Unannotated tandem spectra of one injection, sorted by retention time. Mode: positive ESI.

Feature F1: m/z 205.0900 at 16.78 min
(187.217 44)
(177.158 44)
(163.957 9)
(163.183 17)
(161.107 4)
(148.991 100)
(147.154 6)
(145.133 18)
(95.114 4)

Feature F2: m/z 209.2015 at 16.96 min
(209.200 72)
(192.184 16)
(191.133 100)
(182.181 48)
(177.146 6)
(167.077 48)
(163.187 9)
(153.166 15)
(149.020 64)
(139.166 32)
(137.136 5)
(135.140 4)
(124.131 9)
(120.971 8)
(109.093 3)

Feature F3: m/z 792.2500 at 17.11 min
(774.657 6)
(773.718 4)
(757.296 17)
(756.373 5)
(743.116 100)
(741.467 4)
(733.274 6)
(732.202 3)
(707.388 5)
(521.159 10)
(520.299 3)
(519.085 3)
(505.167 39)
(504.193 11)
(503.185 12)
(447.221 7)
(445.277 6)
(431.165 15)
(430.069 4)
(429.147 8)
(373.136 5)
(372.056 4)
(371.185 3)
(357.056 5)
(355.110 5)
(282.974 4)
(184.125 4)

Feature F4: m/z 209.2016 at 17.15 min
(192.236 27)
(191.056 100)
(182.226 55)
(177.135 4)
(167.025 42)
(163.209 7)
(153.163 15)
(152.197 27)
(151.146 11)
(150.172 3)
(149.038 64)
(137.070 3)
(125.072 4)
(123.099 4)
(121.132 5)
(113.099 4)
(100.120 16)

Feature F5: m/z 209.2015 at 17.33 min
(192.161 19)
(191.090 100)
(182.180 62)
(181.177 9)
(173.160 4)
(167.072 43)
(166.194 8)
(163.150 9)
(153.150 16)
(152.160 28)
(151.136 9)
(149.031 71)
(138.142 3)
(135.147 4)
(124.164 7)
(123.154 6)
(119.104 3)

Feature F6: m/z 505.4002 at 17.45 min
(461.739 88)
(448.716 98)
(384.288 68)
(295.987 73)
(279.697 89)
(234.742 100)
(226.194 83)
(204.185 86)

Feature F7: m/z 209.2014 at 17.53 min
(191.083 100)
(181.146 5)
(177.126 5)
(167.108 45)
(163.211 9)
(153.166 13)
(151.000 8)
(149.050 69)
(139.138 33)
(135.135 6)
(124.095 11)
(113.106 6)

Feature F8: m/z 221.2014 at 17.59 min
(203.131 100)
(193.051 19)
(188.982 6)
(179.211 15)
(175.065 22)
(165.177 4)
(163.190 12)
(161.932 4)
(161.111 14)
(159.198 6)
(151.165 5)
(149.177 6)
(137.134 8)
(135.117 3)
(133.157 3)
(124.855 6)
(121.025 4)

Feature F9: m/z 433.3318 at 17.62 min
(424.958 3)
(416.216 24)
(415.337 26)
(397.312 4)
(389.278 5)
(375.112 4)
(373.227 10)
(371.343 3)
(322.924 8)
(320.936 12)
(307.150 30)
(293.214 23)
(289.127 100)
(287.920 7)
(275.151 83)
(223.093 5)
(148.983 23)
(141.113 81)
(127.130 66)
(99.120 19)
(85.083 44)

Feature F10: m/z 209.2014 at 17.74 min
(192.158 23)
(191.112 100)
(181.058 7)
(167.165 46)
(163.172 8)
(152.149 30)
(151.142 7)
(149.071 64)
(139.088 31)
(133.047 4)
(124.155 9)
(100.089 20)

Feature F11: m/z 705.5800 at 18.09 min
(186.078 10)
(185.077 28)
(184.074 100)

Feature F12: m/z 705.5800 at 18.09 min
(687.560 13)
(686.481 6)
(186.035 9)
(185.029 26)
(184.039 100)

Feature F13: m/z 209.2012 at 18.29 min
(191.134 100)
(181.162 4)
(177.111 4)
(167.084 44)
(163.114 8)
(151.170 9)
(149.043 53)
(139.091 28)
(113.108 4)

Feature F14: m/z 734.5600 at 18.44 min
(685.257 42)
(684.398 4)
(185.047 19)
(184.078 100)

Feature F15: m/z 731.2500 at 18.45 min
(238.080 12)
(237.080 32)
(185.077 14)
(184.074 100)

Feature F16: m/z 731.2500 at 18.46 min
(712.573 3)
(682.191 100)
(681.405 14)
(238.056 4)
(237.080 9)
(185.054 4)
(184.081 22)

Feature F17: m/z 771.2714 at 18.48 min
(741.067 4)
(715.287 4)
(712.435 15)
(711.434 35)
(550.488 7)
(549.491 13)
(463.838 4)
(339.651 4)
(276.926 4)
(219.174 4)
(184.074 73)
(171.931 4)
(162.956 100)
(154.991 4)
(125.001 3)
(123.117 3)

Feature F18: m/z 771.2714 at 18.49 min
(712.488 49)
(711.535 100)

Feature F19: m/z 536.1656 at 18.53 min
(415.037 40)
(359.029 10)
(344.977 17)
(341.018 15)
(326.966 15)
(299.062 60)
(281.052 100)
(239.096 4)
(225.043 4)
(223.064 9)
(221.085 14)
(167.056 5)
(149.045 47)
(147.066 15)

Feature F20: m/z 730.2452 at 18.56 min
(681.185 100)
(237.091 10)
(184.083 12)

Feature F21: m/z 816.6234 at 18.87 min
(799.717 100)
(798.958 22)
(797.764 10)
(785.469 6)
(784.613 4)
(782.568 4)
(781.632 12)
(780.712 18)
(773.240 4)
(772.537 6)
(760.497 7)
(758.659 34)
(757.565 34)
(756.699 11)
(754.618 4)
(742.715 5)
(740.525 5)
(731.525 13)
(687.789 4)
(684.910 4)
(675.586 15)
(673.581 5)
(631.650 42)
(558.057 4)
(502.435 39)
(478.389 11)
(309.164 9)
(184.126 5)

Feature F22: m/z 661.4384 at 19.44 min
(661.439 48)
(605.377 100)
(549.314 85)
(493.251 25)

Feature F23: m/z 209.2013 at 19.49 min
(192.159 26)
(191.039 100)
(181.060 6)
(167.054 45)
(165.166 3)
(163.192 8)
(152.202 43)
(151.106 6)
(149.046 67)
(139.104 38)
(137.093 3)
(135.107 3)
(125.026 4)
(123.159 4)

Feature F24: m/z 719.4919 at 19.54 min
(701.428 5)
(185.118 8)
(184.064 100)

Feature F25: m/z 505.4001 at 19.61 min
(497.018 100)
(488.327 48)
(487.267 45)
(475.004 5)
(473.347 7)
(470.147 6)
(469.186 9)
(467.988 5)
(461.138 5)
(447.230 20)
(446.290 11)
(445.236 19)
(431.241 14)
(429.232 9)
(421.038 10)
(420.139 8)
(417.406 12)
(411.112 9)
(401.311 5)
(385.241 7)
(371.403 5)
(363.315 6)
(355.084 7)
(331.355 8)
(318.830 7)
(279.225 5)
(211.138 5)
(177.223 6)

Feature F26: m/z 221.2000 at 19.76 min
(206.203 3)
(204.119 28)
(203.196 100)
(193.135 25)
(180.159 4)
(179.032 16)
(177.203 12)
(173.072 5)
(165.132 17)
(162.095 16)
(161.183 19)
(147.120 4)
(138.175 3)
(136.176 4)
(134.956 5)
(125.132 6)
(124.109 4)
(123.086 12)
(119.101 4)
(99.086 3)

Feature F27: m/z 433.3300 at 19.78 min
(416.296 19)
(401.298 3)
(397.414 4)
(375.087 6)
(373.205 5)
(345.079 4)
(322.974 7)
(320.986 9)
(319.075 3)
(307.157 22)
(293.126 24)
(289.086 94)
(275.042 100)
(223.126 4)
(167.062 3)
(148.989 16)
(141.089 76)
(127.131 70)
(85.069 44)

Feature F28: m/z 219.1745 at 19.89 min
(203.187 84)
(202.193 6)
(201.215 100)
(191.237 32)
(189.105 4)
(177.173 51)
(175.115 29)
(173.218 20)
(163.052 19)
(160.153 7)
(159.100 63)
(156.169 3)
(133.085 5)
(123.161 10)
(121.039 9)
(59.028 5)

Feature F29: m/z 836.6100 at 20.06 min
(580.298 8)
(579.278 7)
(479.364 6)
(478.331 8)
(186.011 6)
(185.029 18)
(184.050 100)

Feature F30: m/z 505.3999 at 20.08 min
(499.445 6)
(497.516 59)
(496.907 100)
(495.822 8)
(488.310 73)
(487.320 97)
(486.290 13)
(477.239 6)
(469.400 14)
(462.693 6)
(461.306 8)
(459.347 10)
(454.678 7)
(447.379 34)
(446.438 12)
(445.225 36)
(429.286 12)
(428.342 10)
(417.070 7)
(407.473 12)
(405.471 7)
(393.416 7)
(379.209 9)
(235.145 6)
(207.165 7)
(151.096 9)
(140.181 5)
(123.117 7)

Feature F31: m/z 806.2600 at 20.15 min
(311.099 6)
(239.076 27)
(238.080 26)
(237.080 100)
(163.061 4)

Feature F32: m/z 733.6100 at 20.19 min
(715.647 10)
(714.679 5)
(186.070 7)
(185.066 25)
(184.055 100)

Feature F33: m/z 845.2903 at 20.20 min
(826.698 6)
(815.201 21)
(809.612 12)
(799.710 11)
(798.709 11)
(789.369 7)
(788.517 8)
(787.472 9)
(786.700 15)
(785.631 39)
(784.578 100)
(782.720 8)
(774.607 53)
(760.518 66)
(756.635 6)
(717.208 9)
(704.583 7)
(589.381 11)
(588.334 22)
(587.100 9)
(562.378 7)
(547.454 6)
(546.286 5)
(506.469 14)
(505.330 40)
(504.391 93)
(479.392 18)
(478.384 55)

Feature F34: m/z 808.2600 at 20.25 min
(625.521 8)
(603.538 7)
(313.096 5)
(312.102 3)
(311.097 5)
(265.272 10)
(264.269 19)
(241.071 3)
(240.078 13)
(239.076 65)
(238.080 45)
(237.080 100)
(184.074 9)
(146.982 14)

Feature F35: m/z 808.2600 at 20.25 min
(782.652 5)
(759.223 100)
(758.584 20)
(749.543 24)
(627.675 6)
(625.620 3)
(264.271 3)
(239.142 5)
(238.026 3)
(237.026 5)

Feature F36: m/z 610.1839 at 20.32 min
(418.996 5)
(415.038 10)
(400.985 19)
(355.071 100)
(344.977 5)
(326.966 4)
(299.062 16)
(285.010 27)
(281.052 25)
(267.000 16)
(239.096 10)
(221.085 35)
(149.045 18)
(147.066 6)

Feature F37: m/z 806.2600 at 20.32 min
(311.099 5)
(282.279 4)
(264.269 25)
(239.076 27)
(238.080 27)
(237.080 100)
(184.073 14)

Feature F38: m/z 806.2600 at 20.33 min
(776.394 5)
(757.243 100)
(756.362 10)
(747.773 3)
(644.679 5)
(626.623 19)
(264.238 6)
(239.123 4)
(238.121 4)
(237.034 10)

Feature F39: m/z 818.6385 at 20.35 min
(801.714 7)
(800.789 6)
(798.491 4)
(782.589 10)
(760.665 100)
(759.802 10)
(677.932 4)
(635.492 4)
(504.409 11)
(478.484 6)
(184.192 4)

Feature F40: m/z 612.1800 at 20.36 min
(420.993 5)
(417.035 12)
(415.037 5)
(402.983 21)
(401.985 4)
(400.984 6)
(357.068 100)
(356.071 39)
(355.070 62)
(301.060 10)
(300.063 5)
(299.062 13)
(287.007 16)
(286.010 7)
(285.010 17)
(283.049 13)
(282.053 7)
(281.051 17)
(268.997 9)
(267.000 11)
(241.092 5)
(239.096 9)
(223.081 13)
(222.086 10)
(221.085 38)
(151.042 4)
(149.045 23)
(147.066 8)

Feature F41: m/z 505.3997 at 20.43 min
(503.416 51)
(447.287 95)
(446.276 100)
(412.465 47)
(318.344 46)
(216.885 58)
(149.174 41)
(119.834 50)

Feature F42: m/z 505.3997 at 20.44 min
(497.176 100)
(488.411 47)
(487.376 71)
(475.838 5)
(474.709 7)
(470.362 6)
(469.475 7)
(460.393 4)
(459.546 5)
(449.400 8)
(447.281 56)
(446.284 20)
(445.432 17)
(443.482 9)
(432.261 4)
(431.282 12)
(428.322 4)
(425.112 7)
(421.407 6)
(375.239 9)
(364.425 17)
(363.322 6)
(357.170 6)
(332.715 5)
(319.317 6)
(285.143 8)
(209.099 5)
(123.119 6)

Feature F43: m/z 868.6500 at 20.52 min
(810.593 28)
(808.581 72)
(783.571 100)
(751.518 20)
(749.510 50)
(724.499 56)
(627.526 13)
(625.520 28)
(621.285 7)
(603.542 14)
(600.506 42)
(584.280 8)
(537.821 7)
(533.947 8)
(526.330 49)
(524.943 6)
(506.360 18)
(504.347 23)
(302.179 7)
(170.060 6)
(146.982 43)
(104.107 17)
(97.904 7)
(91.867 7)

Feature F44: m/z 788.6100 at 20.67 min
(186.078 11)
(185.077 25)
(184.074 100)
(125.000 4)

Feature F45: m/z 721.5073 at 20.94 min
(712.475 89)
(704.697 15)
(703.674 37)
(702.922 32)
(689.439 14)
(685.293 11)
(679.025 66)
(673.394 30)
(663.583 61)
(661.594 35)
(648.049 16)
(636.378 100)
(600.515 30)
(597.057 39)
(563.431 13)
(560.522 14)
(483.340 15)
(480.959 25)
(471.562 11)
(469.564 27)
(457.272 23)
(451.206 48)
(449.307 24)
(426.862 30)
(326.245 45)
(296.223 16)
(241.265 25)
(184.049 30)

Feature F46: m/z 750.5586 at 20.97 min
(551.330 3)
(186.077 3)
(185.077 17)
(184.074 100)

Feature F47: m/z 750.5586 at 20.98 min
(732.417 7)
(718.636 5)
(692.538 5)
(691.574 6)
(664.570 7)
(663.511 40)
(626.622 15)
(625.715 15)
(512.433 3)
(510.337 4)
(496.463 8)
(186.227 8)
(185.030 24)
(184.060 100)

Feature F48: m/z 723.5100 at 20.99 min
(706.570 14)
(705.564 27)
(679.257 3)
(665.625 4)
(664.539 100)
(663.542 61)
(608.438 7)
(607.435 3)
(599.526 9)

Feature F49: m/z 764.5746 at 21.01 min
(184.074 4)
(102.128 100)

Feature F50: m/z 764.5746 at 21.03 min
(755.267 19)
(748.509 10)
(747.620 52)
(746.571 98)
(745.584 29)
(720.055 12)
(718.397 10)
(706.553 13)
(704.941 18)
(679.360 28)
(666.072 10)
(663.600 100)
(634.616 16)
(623.537 26)
(601.636 35)
(584.761 19)
(583.539 63)
(582.645 18)
(523.311 9)
(493.485 14)
(444.415 10)
(433.290 10)
(404.393 44)
(387.301 14)
(378.324 35)
(265.250 10)
(185.075 10)
(184.135 42)

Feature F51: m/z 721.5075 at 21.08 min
(721.498 100)
(714.098 3)
(703.277 13)
(663.446 13)
(605.297 3)
(592.334 6)
(577.347 5)
(555.271 10)
(533.314 6)
(513.475 3)
(495.504 9)
(485.510 3)
(465.308 5)
(455.316 4)
(435.022 3)
(420.031 5)
(402.009 7)
(375.073 11)
(347.173 9)
(330.185 3)
(323.005 2)
(311.378 4)
(301.073 2)
(283.309 12)
(237.098 11)
(185.104 4)
(184.184 17)

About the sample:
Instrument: LTQ Velos ETD
Method: LC-MS/MS lipidomics, positive mode
Run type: pooled QC
Dataset: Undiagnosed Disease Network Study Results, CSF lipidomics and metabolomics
